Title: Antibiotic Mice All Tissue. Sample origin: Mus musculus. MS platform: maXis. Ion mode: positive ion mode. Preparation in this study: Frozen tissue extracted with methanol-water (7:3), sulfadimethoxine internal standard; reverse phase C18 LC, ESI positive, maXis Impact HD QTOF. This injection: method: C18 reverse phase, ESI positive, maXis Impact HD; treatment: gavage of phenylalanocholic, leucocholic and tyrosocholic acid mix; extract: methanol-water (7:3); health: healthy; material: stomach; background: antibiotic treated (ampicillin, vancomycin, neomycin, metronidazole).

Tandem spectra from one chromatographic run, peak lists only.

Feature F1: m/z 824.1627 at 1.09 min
132.102, 10 / 157.132, 4 / 203.138, 32 / 204.140, 4 / 406.072, 2 / 622.029, 100 / 623.029, 13 / 624.039, 2

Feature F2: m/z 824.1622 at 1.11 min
97.924, 3 / 132.102, 13 / 157.134, 4 / 185.130, 3 / 203.140, 38 / 204.146, 3 / 205.114, 2 / 205.153, 3 / 621.962, 7 / 622.029, 100 / 623.029, 14 / 624.025, 4 / 693.184, 2

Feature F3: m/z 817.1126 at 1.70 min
136.075, 21 / 137.061, 4 / 179.068, 26 / 196.093, 33 / 237.132, 5 / 504.312, 4 / 621.953, 12 / 622.031, 100 / 623.035, 8

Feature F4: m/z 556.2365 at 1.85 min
110.071, 100 / 111.075, 9 / 122.075, 8 / 167.086, 4 / 173.059, 9 / 194.105, 4 / 195.056, 4 / 195.085, 26 / 201.125, 7 / 229.127, 4 / 292.107, 5 / 310.113, 7 / 425.145, 13 / 556.231, 11

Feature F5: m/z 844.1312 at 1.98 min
166.089, 5 / 177.105, 9 / 195.009, 5 / 225.973, 5 / 621.935, 10 / 622.031, 100 / 623.036, 19 / 623.950, 6 / 652.308, 5

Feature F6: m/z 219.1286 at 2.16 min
83.062, 5 / 95.063, 12 / 110.046, 8 / 110.071, 100 / 117.059, 6 / 122.070, 5 / 131.055, 5 / 138.069, 5 / 156.077, 27 / 157.132, 6 / 158.093, 6 / 159.031, 5 / 166.071, 5 / 181.106, 5

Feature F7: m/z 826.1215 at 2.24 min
146.059, 2 / 188.071, 68 / 189.074, 7 / 205.097, 32 / 206.102, 5 / 622.029, 100 / 623.034, 16

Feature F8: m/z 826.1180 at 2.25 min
146.058, 3 / 188.070, 46 / 189.072, 6 / 205.098, 18 / 206.101, 4 / 622.030, 100 / 623.034, 13 / 624.034, 2

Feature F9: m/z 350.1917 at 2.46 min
87.054, 42 / 110.072, 70 / 112.088, 86 / 120.081, 74 / 129.103, 100 / 133.058, 93 / 157.107, 58 / 169.133, 95 / 211.121, 47 / 211.155, 90 / 218.150, 42 / 228.186, 69 / 256.177, 44 / 299.214, 68

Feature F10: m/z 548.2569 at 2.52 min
129.103, 17 / 134.050, 7 / 159.113, 56 / 160.111, 11 / 175.120, 7 / 183.111, 27 / 187.108, 100 / 201.120, 12 / 227.104, 7 / 229.120, 7 / 233.115, 10 / 316.149, 17 / 317.149, 7 / 345.149, 7

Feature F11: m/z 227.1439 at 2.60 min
86.096, 11 / 93.045, 9 / 96.067, 5 / 110.070, 100 / 111.074, 8 / 116.072, 6 / 120.078, 9 / 122.069, 4 / 129.100, 7 / 134.095, 7 / 140.082, 4 / 156.075, 16 / 157.079, 5 / 197.132, 5

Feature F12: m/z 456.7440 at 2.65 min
110.071, 60 / 129.101, 100 / 130.049, 27 / 147.075, 29 / 147.114, 42 / 166.060, 47 / 169.094, 28 / 175.120, 25 / 187.109, 24 / 201.122, 31 / 237.136, 77 / 244.128, 35 / 251.152, 29 / 345.173, 32

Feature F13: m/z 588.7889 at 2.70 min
129.063, 21 / 198.087, 16 / 200.103, 18 / 216.099, 79 / 233.120, 16 / 326.143, 33 / 344.156, 31 / 380.171, 20 / 398.172, 27 / 402.234, 100 / 403.242, 21 / 415.196, 40 / 473.266, 24 / 574.315, 24

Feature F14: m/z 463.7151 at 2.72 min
129.101, 6 / 156.076, 20 / 173.097, 6 / 173.126, 100 / 174.133, 8 / 187.110, 6 / 201.121, 17 / 215.138, 5 / 216.108, 6 / 217.084, 7 / 226.114, 6 / 257.126, 14 / 327.166, 9 / 385.180, 5

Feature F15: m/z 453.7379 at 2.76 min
102.056, 16 / 120.080, 100 / 129.069, 11 / 129.101, 54 / 136.074, 16 / 147.112, 12 / 156.078, 20 / 159.112, 28 / 187.106, 11 / 233.164, 68 / 240.093, 15 / 244.124, 13 / 261.156, 36 / 341.182, 11

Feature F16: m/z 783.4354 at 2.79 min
142.103, 8 / 203.094, 9 / 226.154, 9 / 228.139, 8 / 229.094, 31 / 230.091, 10 / 244.170, 28 / 245.165, 10 / 342.185, 29 / 343.174, 11 / 422.203, 11 / 442.271, 28 / 443.269, 15 / 783.442, 100

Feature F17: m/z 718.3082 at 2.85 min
84.080, 9 / 129.102, 100 / 209.092, 10 / 213.087, 14 / 226.118, 46 / 227.105, 7 / 227.126, 6 / 244.128, 56 / 339.164, 9 / 357.177, 11 / 362.139, 29 / 363.140, 10 / 454.227, 8 / 718.303, 25

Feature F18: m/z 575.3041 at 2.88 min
86.095, 15 / 129.102, 8 / 147.077, 5 / 185.164, 100 / 186.168, 9 / 187.106, 8 / 213.160, 39 / 214.160, 8 / 215.138, 6 / 217.080, 9 / 234.145, 7 / 244.129, 5 / 333.209, 6 / 506.170, 6

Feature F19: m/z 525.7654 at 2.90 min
110.068, 9 / 156.075, 15 / 171.149, 66 / 172.071, 10 / 187.145, 19 / 199.143, 44 / 212.105, 9 / 214.117, 11 / 230.114, 13 / 235.124, 15 / 253.131, 100 / 254.135, 14 / 274.143, 13 / 358.196, 13

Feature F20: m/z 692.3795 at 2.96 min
156.077, 18 / 203.102, 13 / 241.080, 13 / 259.089, 17 / 279.133, 14 / 342.129, 100 / 360.139, 39 / 403.168, 15 / 413.165, 95 / 414.164, 17 / 431.179, 16 / 479.264, 22 / 689.347, 45 / 690.335, 39

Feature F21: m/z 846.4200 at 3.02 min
136.075, 16 / 187.105, 16 / 204.086, 22 / 318.131, 93 / 319.132, 16 / 372.181, 22 / 447.176, 17 / 457.109, 17 / 527.214, 17 / 842.424, 19 / 843.442, 38 / 844.343, 69 / 844.419, 38 / 846.419, 100

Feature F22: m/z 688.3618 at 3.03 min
186.088, 30 / 228.136, 44 / 231.097, 46 / 243.107, 79 / 297.157, 41 / 314.181, 100 / 343.193, 31 / 399.198, 42 / 428.217, 34 / 438.212, 35 / 456.221, 48 / 551.295, 46 / 569.297, 33 / 688.357, 56

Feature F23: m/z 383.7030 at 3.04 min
84.082, 33 / 86.095, 40 / 110.069, 65 / 120.080, 39 / 129.101, 55 / 132.084, 18 / 136.076, 46 / 155.083, 19 / 156.078, 24 / 169.097, 27 / 171.115, 19 / 173.128, 100 / 187.139, 18 / 201.121, 18

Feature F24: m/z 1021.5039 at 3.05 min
204.085, 10 / 488.230, 9 / 506.164, 12 / 605.233, 8 / 718.324, 22 / 789.406, 9 / 799.381, 13 / 817.395, 37 / 818.410, 21 / 819.409, 8 / 888.470, 9 / 916.461, 37 / 917.486, 16 / 1021.506, 100

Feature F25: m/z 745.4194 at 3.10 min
127.088, 11 / 147.111, 13 / 185.088, 11 / 231.070, 11 / 240.137, 11 / 244.128, 25 / 253.165, 9 / 298.175, 14 / 329.190, 12 / 330.135, 14 / 357.177, 10 / 438.242, 10 / 456.236, 9 / 745.419, 100

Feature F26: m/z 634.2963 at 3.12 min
147.077, 9 / 204.134, 17 / 217.083, 13 / 235.107, 100 / 236.113, 10 / 263.102, 34 / 333.181, 8 / 334.180, 7 / 364.155, 11 / 372.177, 8 / 461.233, 12 / 574.315, 9 / 632.288, 7 / 632.341, 8

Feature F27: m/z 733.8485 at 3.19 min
227.066, 9 / 245.074, 7 / 248.159, 14 / 316.115, 80 / 317.122, 15 / 349.213, 27 / 387.150, 100 / 388.157, 18 / 431.182, 19 / 486.217, 25 / 487.229, 8 / 601.253, 10 / 679.379, 7 / 731.372, 16

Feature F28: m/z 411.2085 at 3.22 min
104.051, 12 / 110.070, 12 / 129.102, 19 / 136.074, 12 / 141.104, 12 / 147.113, 22 / 156.102, 11 / 183.113, 15 / 201.123, 100 / 217.080, 16 / 229.117, 10 / 246.180, 22 / 330.113, 17 / 348.123, 12

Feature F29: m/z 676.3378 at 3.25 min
129.100, 26 / 201.125, 25 / 203.100, 58 / 231.098, 93 / 279.133, 100 / 316.151, 24 / 330.166, 51 / 348.178, 49 / 399.227, 27 / 408.180, 26 / 431.214, 34 / 447.250, 27 / 546.237, 34 / 674.381, 24

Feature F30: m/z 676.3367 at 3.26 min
106.048, 28 / 183.149, 25 / 201.120, 35 / 203.105, 51 / 217.081, 39 / 231.096, 100 / 279.132, 92 / 330.169, 80 / 348.174, 26 / 399.221, 24 / 431.213, 24 / 546.244, 32 / 674.349, 30 / 676.341, 32

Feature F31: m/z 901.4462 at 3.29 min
147.078, 5 / 187.107, 7 / 217.118, 4 / 244.129, 4 / 279.168, 100 / 280.171, 26 / 281.172, 5 / 486.293, 6 / 531.271, 4 / 622.034, 7 / 658.340, 5 / 894.949, 5 / 898.466, 6 / 901.456, 14

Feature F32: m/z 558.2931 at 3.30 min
129.103, 65 / 147.112, 28 / 173.128, 38 / 185.091, 46 / 187.143, 27 / 203.101, 100 / 215.141, 29 / 229.116, 25 / 229.154, 27 / 231.097, 65 / 244.130, 59 / 272.158, 27 / 313.181, 39 / 376.189, 27

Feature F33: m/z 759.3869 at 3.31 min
229.153, 12 / 254.150, 25 / 300.134, 10 / 343.159, 16 / 344.176, 12 / 369.178, 51 / 387.229, 12 / 442.225, 12 / 444.248, 12 / 454.259, 10 / 498.263, 14 / 571.310, 100 / 572.307, 21 / 759.392, 20

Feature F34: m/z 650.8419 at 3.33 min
147.079, 36 / 147.110, 30 / 157.134, 100 / 185.128, 83 / 186.134, 22 / 201.128, 23 / 203.104, 21 / 213.129, 22 / 215.140, 23 / 246.177, 24 / 314.172, 53 / 331.202, 28 / 350.164, 22 / 375.224, 27

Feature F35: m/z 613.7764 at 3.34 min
120.079, 33 / 165.103, 66 / 173.125, 14 / 187.109, 25 / 203.103, 20 / 244.132, 15 / 259.102, 19 / 276.133, 100 / 277.138, 24 / 284.163, 13 / 302.152, 13 / 321.143, 14 / 329.180, 35 / 417.168, 15

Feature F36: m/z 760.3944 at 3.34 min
263.142, 35 / 300.127, 16 / 369.180, 12 / 444.246, 97 / 445.249, 34 / 498.268, 53 / 499.268, 16 / 571.306, 44 / 597.278, 23 / 615.284, 12 / 756.370, 13 / 757.394, 32 / 758.398, 23 / 760.391, 100

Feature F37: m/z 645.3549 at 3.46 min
147.076, 26 / 171.114, 21 / 185.095, 22 / 270.180, 43 / 302.170, 100 / 303.177, 32 / 385.207, 40 / 399.222, 26 / 416.246, 28 / 470.301, 27 / 498.292, 33 / 569.329, 28 / 642.378, 46 / 643.377, 20

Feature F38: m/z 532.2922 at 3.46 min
86.097, 16 / 129.102, 22 / 147.078, 22 / 173.089, 26 / 187.107, 18 / 187.143, 19 / 201.125, 52 / 203.103, 21 / 217.082, 16 / 229.115, 19 / 288.119, 100 / 294.145, 18 / 362.137, 17 / 373.210, 23

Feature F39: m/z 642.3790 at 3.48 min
136.075, 4 / 185.092, 5 / 213.120, 4 / 229.153, 5 / 270.181, 15 / 302.171, 100 / 303.171, 20 / 313.220, 10 / 329.187, 4 / 341.217, 13 / 373.210, 8 / 438.273, 4 / 498.295, 4 / 642.383, 33

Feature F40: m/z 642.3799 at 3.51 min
129.101, 11 / 136.075, 6 / 147.075, 12 / 201.124, 6 / 205.119, 6 / 228.136, 6 / 229.153, 6 / 242.151, 8 / 270.182, 13 / 302.170, 100 / 303.178, 11 / 341.214, 14 / 373.207, 12 / 642.383, 27

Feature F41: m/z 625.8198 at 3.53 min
129.102, 5 / 136.074, 3 / 147.076, 3 / 148.060, 3 / 171.110, 3 / 215.142, 3 / 229.117, 4 / 229.153, 7 / 294.180, 2 / 390.176, 3 / 622.030, 67 / 623.032, 100 / 624.034, 21 / 624.306, 4

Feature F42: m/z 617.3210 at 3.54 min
129.103, 77 / 187.108, 39 / 200.106, 50 / 203.067, 64 / 215.137, 42 / 226.118, 36 / 229.154, 100 / 233.150, 36 / 240.136, 49 / 260.086, 81 / 286.138, 46 / 373.171, 66 / 486.246, 38 / 617.329, 47

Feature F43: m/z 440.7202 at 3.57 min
86.096, 20 / 129.103, 36 / 130.048, 35 / 136.074, 100 / 147.046, 21 / 147.077, 19 / 159.113, 24 / 183.148, 32 / 187.145, 27 / 204.100, 21 / 211.145, 48 / 214.121, 17 / 229.154, 63 / 385.221, 23

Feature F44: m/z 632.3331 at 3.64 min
147.074, 26 / 171.112, 34 / 187.146, 26 / 215.137, 27 / 229.154, 100 / 244.127, 27 / 316.188, 26 / 330.136, 24 / 383.202, 24 / 429.200, 67 / 430.201, 24 / 494.234, 42 / 495.245, 26 / 542.283, 39

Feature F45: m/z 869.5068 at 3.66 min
204.088, 6 / 244.125, 15 / 460.167, 7 / 473.294, 7 / 485.249, 8 / 549.291, 6 / 580.352, 13 / 581.349, 7 / 598.353, 37 / 599.356, 9 / 600.377, 6 / 696.411, 6 / 867.425, 7 / 869.511, 100

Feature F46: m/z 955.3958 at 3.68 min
301.103, 35 / 374.119, 23 / 430.150, 23 / 545.174, 36 / 632.206, 37 / 715.238, 32 / 786.281, 72 / 787.286, 24 / 804.292, 29 / 894.347, 100 / 895.351, 43 / 896.337, 18 / 917.371, 45 / 955.394, 24

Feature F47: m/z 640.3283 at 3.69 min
86.096, 33 / 129.102, 100 / 173.092, 23 / 185.129, 54 / 213.123, 74 / 226.120, 37 / 229.154, 30 / 234.150, 29 / 244.127, 55 / 358.196, 53 / 362.240, 25 / 373.174, 23 / 429.231, 23 / 624.335, 23

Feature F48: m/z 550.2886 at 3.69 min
86.094, 21 / 120.080, 16 / 129.104, 22 / 187.106, 25 / 187.144, 27 / 201.122, 32 / 215.138, 19 / 229.117, 14 / 235.106, 13 / 240.141, 14 / 244.130, 14 / 244.164, 21 / 263.140, 100 / 350.172, 20

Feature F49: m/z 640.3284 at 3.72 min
120.082, 26 / 129.102, 100 / 147.076, 25 / 157.136, 21 / 185.126, 42 / 201.117, 22 / 213.086, 40 / 213.122, 37 / 217.135, 28 / 226.118, 50 / 234.146, 35 / 244.125, 36 / 358.193, 27 / 362.232, 21

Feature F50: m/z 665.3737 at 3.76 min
129.099, 11 / 201.124, 77 / 219.133, 45 / 229.118, 100 / 230.118, 14 / 330.166, 21 / 387.185, 11 / 391.195, 10 / 458.263, 12 / 486.254, 18 / 487.263, 12 / 599.335, 14 / 603.324, 16 / 665.370, 16

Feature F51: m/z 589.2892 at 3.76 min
86.096, 11 / 102.057, 7 / 110.072, 7 / 129.102, 28 / 159.113, 100 / 160.118, 9 / 187.077, 7 / 187.108, 41 / 215.138, 11 / 244.129, 13 / 244.164, 13 / 263.139, 9 / 301.184, 15 / 569.258, 8

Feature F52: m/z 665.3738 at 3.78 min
129.102, 13 / 136.076, 11 / 201.120, 69 / 219.132, 38 / 229.118, 100 / 230.117, 11 / 258.149, 11 / 330.162, 29 / 387.189, 24 / 486.255, 36 / 513.282, 12 / 599.337, 11 / 603.323, 21 / 665.374, 16

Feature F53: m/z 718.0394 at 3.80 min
129.102, 100 / 136.075, 33 / 147.115, 22 / 201.086, 19 / 201.125, 42 / 215.142, 27 / 226.121, 23 / 229.120, 31 / 229.148, 19 / 244.129, 36 / 715.340, 30 / 716.366, 22 / 716.401, 22 / 718.039, 100

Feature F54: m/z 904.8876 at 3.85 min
301.103, 29 / 430.143, 55 / 531.196, 38 / 596.214, 15 / 614.229, 58 / 685.265, 100 / 686.263, 27 / 703.279, 41 / 704.280, 20 / 816.359, 60 / 817.360, 18 / 894.344, 54 / 895.341, 23 / 896.359, 21

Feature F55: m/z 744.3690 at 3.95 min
247.111, 77 / 260.086, 11 / 283.175, 30 / 331.126, 9 / 384.149, 11 / 402.162, 43 / 403.161, 9 / 515.243, 28 / 516.247, 8 / 529.279, 100 / 530.282, 30 / 531.278, 9 / 614.311, 9 / 628.340, 11

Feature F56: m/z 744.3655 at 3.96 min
247.110, 72 / 248.112, 12 / 260.087, 12 / 283.176, 40 / 284.177, 11 / 331.125, 20 / 384.151, 9 / 402.159, 50 / 487.253, 11 / 515.245, 26 / 529.279, 100 / 530.281, 29 / 531.289, 9 / 614.313, 11

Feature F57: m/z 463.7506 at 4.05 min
110.071, 20 / 120.080, 100 / 121.083, 14 / 129.101, 62 / 130.048, 16 / 136.073, 17 / 191.114, 29 / 199.177, 12 / 207.110, 24 / 219.112, 16 / 235.109, 29 / 244.130, 21 / 294.180, 18 / 376.188, 13

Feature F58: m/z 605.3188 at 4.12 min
86.095, 24 / 110.069, 15 / 120.078, 24 / 129.102, 49 / 147.075, 18 / 159.089, 14 / 173.092, 17 / 185.163, 100 / 197.128, 17 / 201.120, 17 / 204.136, 22 / 211.138, 16 / 213.158, 40 / 244.127, 17

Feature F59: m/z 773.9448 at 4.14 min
126.021, 3 / 337.251, 2 / 355.262, 3 / 462.266, 16 / 463.270, 4 / 480.276, 100 / 481.280, 28 / 482.277, 8 / 498.287, 17 / 499.290, 5 / 516.298, 9 / 517.302, 3

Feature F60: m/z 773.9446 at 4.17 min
126.021, 3 / 337.251, 2 / 355.263, 3 / 462.266, 21 / 463.269, 6 / 480.276, 100 / 481.279, 30 / 482.277, 10 / 483.278, 2 / 498.286, 23 / 499.289, 7 / 500.289, 2 / 516.297, 9 / 517.298, 3

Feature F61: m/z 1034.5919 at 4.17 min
126.021, 2 / 462.265, 18 / 463.269, 6 / 480.276, 100 / 481.280, 31 / 482.277, 9 / 498.287, 23 / 499.291, 8 / 500.289, 2 / 516.297, 9 / 517.300, 3 / 1031.589, 9 / 1032.593, 6

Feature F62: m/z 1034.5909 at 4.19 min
126.022, 2 / 462.266, 19 / 463.269, 6 / 480.276, 100 / 481.280, 31 / 482.278, 9 / 498.287, 23 / 499.290, 8 / 516.298, 8 / 517.301, 3 / 1031.587, 9 / 1032.591, 6

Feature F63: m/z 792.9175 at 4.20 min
231.134, 5 / 337.259, 7 / 355.221, 6 / 355.260, 6 / 462.267, 38 / 463.270, 10 / 464.264, 9 / 480.280, 100 / 481.224, 5 / 481.281, 35 / 482.267, 14 / 498.289, 20 / 573.213, 4 / 643.500, 4

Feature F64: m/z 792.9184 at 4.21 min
126.025, 7 / 127.023, 4 / 148.061, 4 / 201.119, 4 / 338.261, 5 / 355.261, 6 / 450.280, 5 / 462.265, 15 / 480.230, 8 / 480.275, 100 / 481.275, 28 / 482.248, 4 / 498.282, 15 / 499.292, 6

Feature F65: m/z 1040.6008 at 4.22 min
480.232, 12 / 480.279, 100 / 481.279, 29 / 482.283, 15 / 498.293, 35 / 499.290, 13 / 516.285, 33 / 517.306, 23 / 533.314, 10 / 538.279, 31 / 1031.585, 84 / 1032.602, 43 / 1033.583, 14 / 1034.595, 19

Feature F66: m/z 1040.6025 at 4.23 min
462.264, 24 / 480.277, 91 / 481.282, 30 / 482.269, 18 / 498.290, 58 / 499.289, 12 / 500.287, 12 / 516.300, 25 / 517.308, 18 / 538.280, 32 / 1031.584, 100 / 1032.590, 66 / 1033.599, 26 / 1034.594, 20

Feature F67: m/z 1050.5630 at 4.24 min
463.270, 11 / 480.232, 14 / 480.276, 100 / 481.278, 45 / 482.263, 11 / 498.289, 29 / 499.295, 20 / 516.302, 38 / 517.293, 16 / 532.292, 11 / 533.333, 11 / 538.286, 15 / 1031.578, 35 / 1032.580, 13

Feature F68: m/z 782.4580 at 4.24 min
355.260, 5 / 462.270, 20 / 463.279, 5 / 480.278, 100 / 481.281, 22 / 482.281, 8 / 498.285, 27 / 499.292, 7 / 516.293, 18 / 517.302, 9 / 518.298, 4 / 533.323, 4 / 538.281, 23 / 539.287, 5

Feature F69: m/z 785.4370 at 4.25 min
126.018, 9 / 462.270, 27 / 480.277, 100 / 481.280, 45 / 482.278, 16 / 498.287, 34 / 499.294, 11 / 502.265, 7 / 516.303, 13 / 517.304, 13 / 518.299, 6 / 533.312, 6 / 538.281, 45 / 539.277, 15

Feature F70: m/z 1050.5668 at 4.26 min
462.270, 8 / 478.257, 8 / 480.281, 100 / 481.280, 32 / 482.284, 12 / 498.288, 24 / 499.278, 8 / 516.293, 20 / 532.293, 25 / 533.316, 7 / 538.269, 20 / 1031.597, 24 / 1032.579, 12 / 1033.587, 12

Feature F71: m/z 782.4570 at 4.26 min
126.021, 4 / 229.155, 4 / 462.267, 15 / 480.276, 100 / 481.281, 26 / 482.272, 8 / 498.285, 25 / 499.288, 7 / 500.298, 5 / 516.301, 18 / 517.306, 5 / 533.325, 9 / 538.279, 25 / 539.289, 4

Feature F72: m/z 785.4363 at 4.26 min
126.019, 11 / 355.269, 6 / 462.267, 18 / 463.270, 8 / 480.214, 10 / 480.276, 100 / 481.278, 29 / 482.277, 12 / 498.283, 27 / 499.297, 14 / 516.298, 17 / 517.289, 7 / 533.325, 6 / 538.274, 28

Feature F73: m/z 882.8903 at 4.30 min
250.119, 36 / 388.103, 50 / 438.193, 30 / 473.191, 21 / 480.276, 44 / 501.179, 73 / 502.186, 20 / 572.217, 100 / 643.257, 96 / 644.256, 35 / 756.342, 58 / 757.336, 31 / 811.304, 35 / 855.409, 40

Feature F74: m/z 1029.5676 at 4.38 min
460.254, 6 / 462.267, 33 / 463.269, 9 / 478.258, 18 / 479.265, 5 / 480.276, 63 / 481.278, 13 / 482.282, 5 / 496.269, 100 / 497.274, 34 / 498.285, 25 / 499.289, 8 / 514.281, 15 / 516.302, 9

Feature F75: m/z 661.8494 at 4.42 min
120.079, 14 / 231.097, 21 / 233.164, 7 / 234.142, 9 / 241.078, 9 / 259.091, 61 / 262.114, 9 / 331.195, 100 / 332.195, 18 / 354.159, 17 / 372.169, 14 / 375.206, 12 / 430.263, 17 / 577.334, 14

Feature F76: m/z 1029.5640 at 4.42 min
462.262, 4 / 478.268, 4 / 480.277, 16 / 496.270, 100 / 497.273, 33 / 498.284, 20 / 499.295, 6 / 514.285, 5 / 516.296, 4 / 991.538, 6 / 992.535, 3 / 993.524, 4 / 1011.564, 13 / 1012.561, 4

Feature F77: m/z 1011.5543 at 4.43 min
126.023, 5 / 201.118, 4 / 353.243, 4 / 460.247, 5 / 462.265, 9 / 478.256, 25 / 479.269, 8 / 480.279, 25 / 481.269, 7 / 496.269, 100 / 497.277, 30 / 498.281, 35 / 499.285, 10 / 500.280, 4

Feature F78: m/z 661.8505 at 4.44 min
86.096, 9 / 120.080, 9 / 231.097, 14 / 234.148, 6 / 241.080, 11 / 259.091, 36 / 326.174, 7 / 331.195, 100 / 332.203, 18 / 354.171, 8 / 372.178, 13 / 375.199, 8 / 430.261, 10 / 577.336, 10

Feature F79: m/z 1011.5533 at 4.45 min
181.122, 9 / 204.089, 9 / 207.065, 8 / 338.243, 8 / 353.239, 13 / 462.259, 25 / 478.261, 29 / 480.277, 37 / 481.274, 15 / 496.269, 100 / 497.272, 41 / 498.283, 82 / 499.290, 24 / 500.287, 11

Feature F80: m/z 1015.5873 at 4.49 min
337.250, 9 / 462.264, 100 / 463.267, 29 / 464.274, 20 / 465.281, 5 / 480.273, 85 / 481.278, 25 / 482.274, 9 / 498.285, 70 / 499.289, 24 / 500.285, 9 / 516.294, 40 / 517.297, 10 / 518.295, 4

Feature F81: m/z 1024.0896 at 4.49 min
462.262, 31 / 463.268, 7 / 480.275, 55 / 481.276, 16 / 482.274, 7 / 498.285, 100 / 499.288, 28 / 500.292, 10 / 516.292, 92 / 517.299, 35 / 518.299, 8 / 1015.587, 58 / 1016.591, 47 / 1017.588, 19

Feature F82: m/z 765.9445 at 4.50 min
337.250, 13 / 462.263, 100 / 463.266, 36 / 464.276, 22 / 465.270, 5 / 480.273, 83 / 481.278, 23 / 482.281, 8 / 498.285, 81 / 499.288, 21 / 500.284, 9 / 516.298, 42 / 517.297, 10 / 518.290, 3

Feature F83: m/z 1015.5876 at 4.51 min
337.247, 8 / 462.264, 100 / 463.268, 37 / 464.263, 8 / 480.275, 68 / 481.279, 30 / 482.266, 6 / 483.272, 4 / 498.283, 76 / 499.289, 23 / 500.294, 12 / 516.207, 4 / 516.293, 46 / 517.295, 7

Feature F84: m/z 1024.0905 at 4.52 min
462.266, 35 / 463.265, 17 / 480.273, 63 / 481.279, 9 / 497.268, 7 / 498.283, 87 / 499.288, 25 / 500.285, 11 / 516.295, 100 / 517.298, 28 / 518.290, 16 / 519.305, 7 / 1015.593, 41 / 1016.613, 15

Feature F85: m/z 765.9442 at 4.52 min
337.250, 12 / 338.248, 5 / 462.264, 100 / 463.267, 33 / 464.272, 17 / 480.273, 68 / 481.278, 15 / 482.283, 8 / 498.283, 54 / 499.290, 24 / 500.293, 7 / 501.282, 5 / 516.296, 36 / 517.299, 16

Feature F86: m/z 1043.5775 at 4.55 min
462.262, 32 / 463.270, 11 / 480.276, 36 / 481.275, 16 / 498.284, 51 / 499.291, 15 / 516.296, 43 / 517.289, 18 / 533.323, 21 / 538.277, 9 / 1031.587, 100 / 1032.586, 69 / 1033.584, 39 / 1034.582, 11

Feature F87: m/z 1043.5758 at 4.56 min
462.265, 30 / 463.272, 12 / 480.275, 32 / 481.280, 13 / 498.285, 46 / 499.287, 20 / 516.297, 55 / 517.300, 31 / 533.322, 38 / 534.328, 14 / 538.271, 13 / 1031.588, 100 / 1032.590, 69 / 1033.590, 33

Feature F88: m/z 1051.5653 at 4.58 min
462.263, 61 / 480.277, 69 / 481.271, 25 / 498.283, 78 / 499.282, 41 / 516.297, 100 / 517.305, 29 / 533.329, 31 / 534.322, 23 / 538.275, 23 / 1031.581, 81 / 1032.580, 59 / 1033.584, 37 / 1034.594, 21

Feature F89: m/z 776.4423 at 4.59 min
337.251, 9 / 462.264, 100 / 463.268, 35 / 464.266, 10 / 465.267, 3 / 480.275, 70 / 481.278, 22 / 482.275, 6 / 498.285, 70 / 499.289, 20 / 500.289, 6 / 516.296, 38 / 517.299, 12 / 518.296, 5

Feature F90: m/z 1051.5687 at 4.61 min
462.264, 79 / 463.271, 17 / 480.269, 45 / 498.288, 75 / 499.288, 20 / 516.296, 71 / 518.299, 18 / 533.315, 44 / 534.323, 15 / 538.275, 13 / 1031.586, 100 / 1032.594, 58 / 1033.576, 34 / 1034.573, 22

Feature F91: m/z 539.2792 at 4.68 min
148.002, 100 / 229.154, 18 / 337.255, 15 / 338.254, 13 / 339.131, 9 / 395.253, 12 / 413.273, 28 / 462.269, 16 / 463.271, 12 / 465.253, 9 / 484.252, 33 / 485.250, 9 / 502.258, 20 / 520.266, 9
